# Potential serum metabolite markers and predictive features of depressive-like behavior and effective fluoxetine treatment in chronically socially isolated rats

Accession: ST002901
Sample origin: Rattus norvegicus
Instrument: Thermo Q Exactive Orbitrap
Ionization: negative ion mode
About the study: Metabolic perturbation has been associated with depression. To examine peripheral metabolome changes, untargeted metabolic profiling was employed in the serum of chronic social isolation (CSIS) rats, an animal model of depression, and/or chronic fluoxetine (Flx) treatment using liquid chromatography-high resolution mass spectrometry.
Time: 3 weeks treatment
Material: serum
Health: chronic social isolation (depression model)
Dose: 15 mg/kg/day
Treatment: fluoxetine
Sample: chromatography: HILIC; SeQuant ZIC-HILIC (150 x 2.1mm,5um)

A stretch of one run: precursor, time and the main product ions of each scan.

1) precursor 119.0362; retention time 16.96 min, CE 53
109.842 98
103.044 100
59.531 93

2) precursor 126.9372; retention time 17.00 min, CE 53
99.103 22
90.744 20
82.947 100
80.731 26
75.464 20
57.806 18
54.346 18

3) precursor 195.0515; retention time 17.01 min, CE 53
195.052 80
104.047 35
75.009 100
59.014 36

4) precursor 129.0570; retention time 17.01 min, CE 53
102.018 65
99.133 71
93.066 59
85.066 100

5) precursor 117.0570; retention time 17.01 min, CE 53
114.062 38
99.927 100
71.050 35
56.995 28
52.025 28

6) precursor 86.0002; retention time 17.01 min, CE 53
86.000 100
67.585 65
51.526 52

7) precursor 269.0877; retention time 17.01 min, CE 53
154.453 79
150.763 73
126.931 77
91.974 96
89.025 100
63.669 69
61.499 80
54.846 63
53.301 62

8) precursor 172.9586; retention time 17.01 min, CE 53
172.959 14
154.949 100
131.084 69
76.970 12
76.078 7

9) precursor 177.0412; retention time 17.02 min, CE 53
130.888 97
127.499 82
104.017 83
91.974 100
85.826 71
63.493 74
60.454 60
58.348 66
56.723 76

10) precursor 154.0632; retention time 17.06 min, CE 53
154.063 78
100.035 22
93.047 100
91.977 26
85.993 20
79.965 22

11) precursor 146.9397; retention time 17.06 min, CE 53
89.025 7
87.926 6
61.988 100

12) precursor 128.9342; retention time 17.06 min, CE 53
115.054 100
114.856 98
104.091 81
101.012 96
100.965 88
88.054 76
84.944 93
81.029 79
77.021 96
75.032 75
51.940 74
51.066 83

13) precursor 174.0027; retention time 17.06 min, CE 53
155.948 7
133.112 7
102.952 6
91.974 9
61.988 100
56.058 5

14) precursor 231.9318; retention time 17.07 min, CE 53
150.155 100
106.124 92
69.012 92
54.975 69

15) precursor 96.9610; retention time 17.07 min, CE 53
96.961 100
79.958 30
78.959 25
58.999 4
55.940 5

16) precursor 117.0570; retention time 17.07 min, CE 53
74.025 100
61.413 38
58.815 37
54.251 38
53.910 31

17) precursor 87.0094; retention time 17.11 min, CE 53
87.009 100
85.284 23
71.906 23
51.465 20

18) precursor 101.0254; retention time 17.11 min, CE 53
101.026 87
92.566 53
73.030 100
59.014 88
58.167 53

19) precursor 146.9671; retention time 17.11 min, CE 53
89.025 7
61.988 100
59.348 4

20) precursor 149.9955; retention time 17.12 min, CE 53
149.995 100
122.578 63
68.971 47
64.194 58
63.654 48
53.738 43

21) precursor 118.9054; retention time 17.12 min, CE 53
81.732 89
76.991 98
75.847 98
75.198 83
71.228 88
68.399 100
67.709 82
67.607 92
63.857 83
59.529 88

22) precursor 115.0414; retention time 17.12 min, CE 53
89.372 100
60.483 88
55.271 74
55.222 91
54.852 86
50.907 86

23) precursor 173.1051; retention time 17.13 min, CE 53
154.949 88
131.084 100
115.964 19
76.971 38

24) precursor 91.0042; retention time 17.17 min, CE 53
86.241 100
64.845 83
56.816 74
53.226 76
50.297 90

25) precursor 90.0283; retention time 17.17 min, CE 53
90.029 100
87.525 4
72.018 7
69.634 4
57.866 5
53.178 4

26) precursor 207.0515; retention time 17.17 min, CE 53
165.890 85
152.096 89
106.893 100
52.898 74

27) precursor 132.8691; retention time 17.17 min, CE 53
132.869 100
124.414 24
71.792 22

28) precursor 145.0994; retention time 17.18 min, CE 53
145.099 100
92.982 21
91.975 25
51.005 17

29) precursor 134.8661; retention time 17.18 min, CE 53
134.866 100
130.297 19
75.009 60
72.082 20
67.714 26
65.212 20
60.489 18

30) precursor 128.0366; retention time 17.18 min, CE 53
128.037 100
114.520 54
96.865 60
72.851 47
58.904 54
58.211 58

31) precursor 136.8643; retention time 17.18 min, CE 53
136.865 36
116.391 20
93.036 100
75.595 16
60.735 14

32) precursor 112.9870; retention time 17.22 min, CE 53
85.092 14
85.030 15
68.996 100

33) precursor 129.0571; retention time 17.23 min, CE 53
91.975 71
85.066 100
74.242 38
52.635 38

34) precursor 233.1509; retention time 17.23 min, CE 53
143.181 100
141.100 88
128.009 78
71.993 71

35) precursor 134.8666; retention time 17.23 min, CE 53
134.867 100
76.889 30
75.009 99
72.993 38
59.014 28

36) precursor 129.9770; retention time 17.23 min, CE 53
89.870 41
67.077 34
63.019 28
61.988 100
52.936 27

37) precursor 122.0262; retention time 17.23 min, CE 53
122.026 100
94.031 54
87.970 44
63.926 36

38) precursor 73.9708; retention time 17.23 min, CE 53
72.276 79
61.240 100
59.692 81
51.957 67

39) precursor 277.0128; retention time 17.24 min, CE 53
165.018 91
162.193 100
148.175 100
113.939 98
77.903 86
67.063 79

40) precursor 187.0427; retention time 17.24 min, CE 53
187.043 81
147.502 32
139.518 34
126.542 33
118.629 31
115.022 100
91.974 30
86.157 31
83.804 27
57.127 30
55.138 27

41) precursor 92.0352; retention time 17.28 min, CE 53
92.035 100
85.346 7
74.896 9
70.138 8

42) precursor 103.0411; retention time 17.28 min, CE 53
103.041 100
73.030 82
59.014 77
57.034 78

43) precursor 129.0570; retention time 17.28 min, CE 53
84.944 100
64.288 53
59.305 52
53.091 48

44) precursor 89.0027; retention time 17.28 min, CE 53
87.009 62
71.014 100

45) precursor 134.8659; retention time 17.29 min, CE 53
134.867 69
89.025 41
75.009 100
61.977 25
59.898 24
59.000 23
58.006 24

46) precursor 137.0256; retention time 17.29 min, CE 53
119.482 15
118.612 18
113.454 17
97.829 17
95.664 15
93.035 100
91.975 26
75.197 16
65.640 15
64.341 17
61.548 15
60.482 17
50.287 13

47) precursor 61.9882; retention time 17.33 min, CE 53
61.988 100

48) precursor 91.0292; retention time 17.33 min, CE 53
91.029 100
80.469 25
61.294 22

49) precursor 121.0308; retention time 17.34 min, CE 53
121.031 100
112.569 21
92.878 20
77.198 18
71.412 23
53.820 18
51.767 18

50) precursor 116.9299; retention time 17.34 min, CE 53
116.930 94
102.941 46
99.927 100
73.030 99

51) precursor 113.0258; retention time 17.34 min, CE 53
93.000 19
68.996 100
66.912 22
54.045 18
